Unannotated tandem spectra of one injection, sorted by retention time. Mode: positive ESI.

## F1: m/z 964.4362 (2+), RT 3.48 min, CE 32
1276.585 5
964.432 100
955.922 6
652.269 6
352.161 6
334.151 6
253.093 5
237.134 14
209.140 27
164.118 14

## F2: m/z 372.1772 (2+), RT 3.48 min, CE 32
372.177 90
319.139 13
267.645 18
240.134 16
182.081 17
136.075 45
129.103 73
110.071 100
84.081 36
84.045 18

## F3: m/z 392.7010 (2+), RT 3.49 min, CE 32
554.311 22
392.700 100
203.104 17
149.025 21
129.103 16
110.072 70
86.096 33
84.081 15
84.045 24
74.060 31

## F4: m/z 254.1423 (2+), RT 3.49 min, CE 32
232.140 48
230.139 9
208.096 12
155.580 9
136.584 11
121.084 100
120.081 54
110.072 11
86.096 15
84.044 9

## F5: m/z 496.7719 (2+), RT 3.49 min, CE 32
422.125 8
237.134 13
209.140 23
182.081 11
165.054 8
164.118 10
136.076 27
110.072 100
84.081 9
84.045 24

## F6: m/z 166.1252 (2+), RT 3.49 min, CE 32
120.081 100

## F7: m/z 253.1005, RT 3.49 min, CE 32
120.081 100

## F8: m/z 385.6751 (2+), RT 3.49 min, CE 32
501.240 18
355.639 12
116.071 61
114.055 12
113.071 26
110.073 17
102.054 14
88.039 14
84.045 14
70.065 100

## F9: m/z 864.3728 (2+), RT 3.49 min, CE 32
864.360 100
855.855 10
855.364 7
846.341 19
774.913 8
487.324 6
438.112 8
257.069 5
237.623 5
129.100 8

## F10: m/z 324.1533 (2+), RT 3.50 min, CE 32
433.204 55
187.108 100
142.087 13
130.051 11
127.086 18
102.055 21
88.039 17
84.045 20
72.081 27
70.066 14

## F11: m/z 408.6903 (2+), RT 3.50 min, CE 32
346.208 30
240.136 26
185.092 37
147.076 36
140.071 60
130.050 45
129.102 100
102.055 80
84.081 47
84.044 68

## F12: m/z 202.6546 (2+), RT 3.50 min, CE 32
194.141 8
193.106 8
192.102 88
146.097 56
129.139 69
120.081 11
112.112 100
85.076 21
84.081 12
58.065 9

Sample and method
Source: Homo sapiens
Mass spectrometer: Thermo Q Exactive HF-X Orbitrap
Sample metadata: clinical group: low semen quality; birth outcome: Not-live birth; material: seminal plasma; chromatography: Reversed phase; Acquity UPLC HSS T3 C18 (100 x 2.1mm, 1.8um); seminal quality: LSQ
Data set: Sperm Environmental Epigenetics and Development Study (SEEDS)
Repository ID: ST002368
